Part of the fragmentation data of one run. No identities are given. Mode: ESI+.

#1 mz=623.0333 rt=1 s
125.9915, 5; 274.9334, 5; 287.9506, 5; 289.9449, 8; 331.9535, 11; 351.9619, 10; 353.9568, 5; 373.9664, 6; 393.9709, 26; 395.9647, 5; 413.9770, 16; 415.9720, 15; 455.9878, 22; 457.9845, 8; 475.9930, 22; 477.9920, 38; 478.9901, 6; 540.0055, 100; 541.0112, 14; 558.0152, 35; 559.0226, 5; 623.0297, 86

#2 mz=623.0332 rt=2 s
269.9377, 5; 287.9486, 6; 289.9433, 9; 290.9286, 6; 331.9526, 12; 333.9505, 5; 351.9621, 8; 353.9513, 6; 373.9644, 5; 393.9698, 22; 395.9648, 6; 413.9743, 17; 415.9706, 15; 455.9861, 19; 457.9854, 7; 475.9938, 25; 477.9891, 41; 478.9778, 5; 540.0062, 100; 541.0090, 12; 558.0189, 38; 623.0328, 93

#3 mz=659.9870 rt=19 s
104.1076, 13; 105.1058, 11; 135.0030, 16; 159.0258, 10; 162.0520, 14; 170.0395, 10; 175.1127, 12; 176.0673, 27; 192.0430, 14; 210.0122, 13; 214.0077, 20; 220.0607, 13; 221.0206, 47; 229.9722, 16; 236.9901, 11; 273.9610, 11; 280.0928, 100; 296.0672, 37; 296.9863, 11; 375.9870, 12; 401.0361, 11; 567.0088, 10

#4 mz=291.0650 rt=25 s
103.0584, 6; 113.0737, 21; 115.0896, 8; 116.0703, 6; 118.0524, 6; 120.0817, 23; 129.1408, 6; 131.0958, 7; 138.0553, 6; 143.9998, 6; 158.1187, 11; 159.0280, 100; 159.0814, 12; 160.0307, 15; 162.9950, 8; 166.0818, 8; 174.0365, 59; 174.9987, 17; 175.0352, 13; 190.0573, 9; 206.0349, 6; 229.1150, 6

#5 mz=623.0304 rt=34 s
125.9901, 8; 289.9440, 6; 290.9323, 6; 291.9363, 6; 292.9225, 6; 311.9469, 5; 331.9553, 13; 351.9601, 7; 353.9538, 6; 373.9556, 6; 393.9712, 25; 413.9778, 13; 415.9726, 18; 455.9784, 15; 457.9806, 5; 475.9938, 23; 477.9875, 39; 540.0050, 100; 541.0099, 17; 558.0135, 34; 559.0291, 6; 623.0325, 96

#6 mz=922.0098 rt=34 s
104.1003, 4; 129.1041, 4; 147.1138, 4; 175.1202, 11; 185.0979, 4; 210.0462, 3; 243.0323, 3; 276.0692, 4; 280.0677, 3; 280.0967, 14; 292.0764, 4; 525.2720, 4; 554.9220, 4; 595.0248, 4; 827.1276, 3; 922.0137, 100

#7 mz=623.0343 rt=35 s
245.9404, 4; 287.9517, 5; 289.9449, 6; 291.9425, 7; 329.9580, 5; 331.9544, 14; 333.9481, 4; 351.9534, 5; 352.9435, 6; 353.9568, 6; 393.9724, 21; 413.9800, 13; 415.9677, 11; 455.9862, 16; 457.9752, 5; 475.9939, 14; 477.9868, 31; 540.0071, 100; 541.0145, 11; 558.0150, 23; 559.0158, 7; 623.0311, 75

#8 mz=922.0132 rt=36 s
104.1082, 4; 116.0897, 4; 147.1113, 5; 165.9885, 4; 175.1236, 11; 221.0215, 8; 258.1114, 5; 280.0939, 8; 283.0134, 4; 296.0685, 5; 325.0309, 4; 661.2106, 3; 908.3661, 4; 922.0122, 100

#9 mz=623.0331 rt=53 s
125.9926, 6; 287.9415, 6; 289.9423, 8; 290.9283, 5; 291.9371, 5; 331.9512, 13; 333.9456, 5; 351.9590, 7; 353.9540, 5; 393.9678, 20; 395.9678, 4; 413.9760, 12; 415.9736, 14; 455.9895, 20; 457.9793, 7; 475.9947, 19; 477.9894, 43; 478.9808, 5; 540.0073, 100; 541.0082, 11; 558.0135, 29; 623.0329, 84

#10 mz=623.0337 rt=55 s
269.9393, 6; 287.9461, 5; 289.9417, 8; 329.9589, 5; 331.9554, 13; 333.9428, 4; 351.9583, 10; 352.9429, 4; 353.9548, 4; 393.9706, 20; 413.9750, 16; 414.9680, 4; 415.9738, 15; 455.9895, 19; 457.9822, 5; 475.9955, 23; 477.9889, 36; 478.9785, 4; 540.0077, 100; 541.0074, 11; 558.0184, 31; 623.0308, 79

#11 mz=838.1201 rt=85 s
144.0787, 18; 145.0847, 8; 217.0957, 33; 621.8774, 6; 621.9241, 10; 622.0229, 100; 623.0397, 12

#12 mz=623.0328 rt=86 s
289.9414, 9; 290.9243, 5; 291.9403, 5; 311.9468, 5; 329.9613, 5; 331.9513, 12; 351.9580, 10; 353.9496, 5; 373.9679, 6; 393.9702, 23; 395.9676, 5; 413.9742, 16; 415.9714, 16; 455.9891, 22; 457.9828, 6; 475.9926, 23; 477.9890, 46; 478.9846, 5; 540.0066, 100; 541.0082, 12; 558.0178, 35; 623.0333, 97

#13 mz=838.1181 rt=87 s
114.0688, 6; 144.0746, 20; 145.0547, 5; 145.0846, 8; 217.0972, 37; 218.1002, 8; 621.9007, 11; 621.9351, 10; 622.0295, 100; 623.0038, 12; 623.0289, 13

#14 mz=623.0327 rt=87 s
269.9354, 6; 289.9447, 11; 290.9288, 5; 291.9376, 6; 329.9584, 6; 331.9533, 12; 351.9609, 9; 352.9417, 5; 373.9610, 5; 393.9700, 23; 395.9659, 5; 413.9772, 14; 415.9741, 16; 416.9640, 5; 455.9891, 22; 457.9823, 7; 475.9924, 19; 477.9873, 38; 540.0071, 100; 541.0092, 13; 558.0182, 35; 623.0333, 87

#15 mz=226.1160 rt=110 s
106.0685, 39; 113.9661, 43; 119.0404, 41; 121.1046, 40; 122.0992, 55; 125.1070, 38; 134.0948, 38; 149.0611, 38; 150.1025, 36; 162.0516, 84; 164.0694, 43; 173.0839, 52; 180.0599, 54; 181.0524, 45; 181.0747, 44; 189.0866, 36; 190.0554, 38; 191.0552, 36; 196.1022, 100; 199.0911, 65; 208.0609, 39

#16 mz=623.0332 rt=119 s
269.9369, 5; 287.9477, 5; 289.9441, 6; 290.9305, 5; 331.9536, 12; 351.9596, 10; 353.9530, 5; 373.9629, 5; 393.9714, 17; 395.9664, 5; 413.9764, 16; 415.9705, 14; 455.9868, 16; 457.9800, 4; 475.9938, 20; 477.9887, 42; 478.9882, 5; 540.0062, 88; 541.0095, 12; 558.0184, 34; 559.0207, 5; 623.0316, 100

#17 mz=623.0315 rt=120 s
269.9374, 4; 287.9502, 5; 289.9443, 9; 290.9295, 5; 291.9393, 6; 329.9614, 5; 331.9543, 13; 351.9594, 9; 353.9543, 4; 393.9711, 21; 413.9768, 14; 415.9679, 11; 455.9852, 18; 457.9836, 6; 475.9911, 19; 477.9897, 37; 478.9896, 5; 540.0057, 100; 541.0037, 15; 558.0171, 32; 623.0317, 86

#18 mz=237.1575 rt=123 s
98.0740, 6; 98.9757, 6; 107.0534, 9; 119.0831, 8; 123.0464, 9; 123.0888, 15; 137.0440, 7; 137.1072, 44; 138.1079, 10; 146.0531, 9; 150.1236, 8; 155.0749, 6; 163.0794, 5; 175.0879, 8; 181.1236, 7; 182.0512, 8; 195.0874, 8; 195.1134, 9; 198.9635, 5; 207.0894, 6; 216.9773, 5; 237.1595, 100

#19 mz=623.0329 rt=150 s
289.9408, 7; 291.9339, 4; 329.9575, 6; 331.9539, 10; 351.9599, 10; 353.9537, 5; 393.9711, 22; 413.9755, 12; 415.9738, 14; 455.9855, 19; 457.9812, 6; 475.9920, 21; 477.9889, 40; 478.9855, 4; 540.0053, 100; 541.0097, 12; 558.0175, 34; 559.0183, 4; 623.0319, 98

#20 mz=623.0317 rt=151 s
287.9447, 4; 289.9417, 7; 291.9351, 4; 329.9532, 4; 331.9507, 11; 333.9486, 5; 351.9565, 7; 353.9556, 6; 373.9655, 5; 393.9711, 24; 395.9651, 8; 413.9752, 13; 415.9719, 16; 455.9890, 20; 457.9840, 8; 475.9942, 19; 477.9874, 42; 478.9897, 5; 540.0065, 100; 541.0049, 16; 558.0154, 28; 623.0326, 93

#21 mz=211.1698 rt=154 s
103.0251, 5; 103.0512, 28; 118.0579, 4; 120.0240, 5; 120.0817, 100; 121.0819, 17; 133.0884, 5; 138.1285, 4; 140.0491, 14; 152.0997, 5; 163.1264, 5; 166.0467, 4; 167.0641, 17; 168.0823, 6; 169.0850, 7; 185.0719, 82; 186.0612, 4; 195.0547, 5; 206.9757, 4

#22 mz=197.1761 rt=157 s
107.0516, 75; 120.0732, 54; 121.0208, 100; 122.0103, 50; 132.0963, 57; 136.0472, 56; 144.0900, 52; 151.1152, 51; 153.0641, 48; 154.0763, 75; 155.0669, 60; 157.1001, 49; 164.1185, 47; 165.1037, 92; 167.0708, 94; 168.0839, 86; 169.0675, 62; 175.0313, 51; 181.0833, 47; 195.1552, 56

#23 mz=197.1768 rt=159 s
97.0761, 45; 100.0242, 61; 111.0309, 41; 120.0673, 42; 121.0260, 100; 135.0571, 42; 137.0564, 64; 138.0981, 66; 150.0895, 41; 152.0093, 51; 153.0798, 71; 153.9977, 41; 167.0720, 43; 168.0898, 79; 169.0466, 45; 171.0920, 87; 181.0949, 48; 183.0011, 45

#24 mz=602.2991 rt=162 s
323.1559, 4; 424.2471, 5; 426.2621, 100; 427.2100, 7; 427.2615, 38; 600.2855, 6; 602.2938, 89

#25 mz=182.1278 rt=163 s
124.0504, 89; 125.0451, 5; 126.0660, 8; 138.0613, 7; 139.0742, 100; 140.0795, 34; 152.0745, 5; 153.0957, 6; 182.1276, 27

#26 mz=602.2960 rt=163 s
426.1806, 7; 426.2624, 100; 427.2672, 29; 428.2574, 5; 602.2932, 91

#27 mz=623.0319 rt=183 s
287.9496, 5; 289.9437, 8; 291.9409, 4; 309.9542, 5; 329.9572, 5; 331.9531, 9; 351.9601, 11; 353.9581, 7; 393.9713, 23; 395.9679, 5; 413.9788, 15; 415.9720, 14; 455.9877, 18; 457.9830, 6; 475.9909, 24; 477.9891, 39; 478.9841, 5; 540.0070, 100; 541.0020, 11; 558.0164, 36; 559.0198, 5; 623.0329, 100

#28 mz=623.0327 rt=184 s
287.9454, 6; 289.9414, 6; 290.9280, 5; 291.9372, 6; 292.9252, 4; 329.9591, 4; 331.9510, 11; 351.9597, 9; 353.9571, 5; 373.9637, 4; 393.9717, 19; 413.9779, 15; 415.9725, 15; 455.9890, 19; 457.9794, 6; 475.9944, 21; 477.9905, 39; 478.9897, 5; 540.0068, 100; 541.0089, 15; 558.0181, 30; 623.0319, 83

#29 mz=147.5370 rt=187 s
104.0542, 4; 105.0726, 7; 114.9769, 4; 117.0584, 26; 118.0654, 100; 119.0700, 16; 120.0760, 5; 133.0132, 6; 144.0512, 4

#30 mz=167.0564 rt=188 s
102.9657, 39; 105.0279, 17; 105.0701, 24; 107.0466, 33; 108.0494, 20; 120.0743, 19; 121.9909, 17; 125.1078, 17; 133.0131, 46; 134.0095, 18; 137.0561, 17; 139.1216, 29; 142.0625, 21; 143.9895, 24; 149.0438, 33; 151.0254, 100; 152.0257, 31; 152.9406, 17; 161.0730, 20; 165.0168, 26; 167.0597, 72

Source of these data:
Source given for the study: animalia
MS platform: maXis
Preparation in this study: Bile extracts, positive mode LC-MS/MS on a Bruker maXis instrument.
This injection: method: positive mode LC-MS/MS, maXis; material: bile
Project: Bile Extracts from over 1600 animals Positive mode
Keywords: Bile Acids, Animals, Bile Salts
Repository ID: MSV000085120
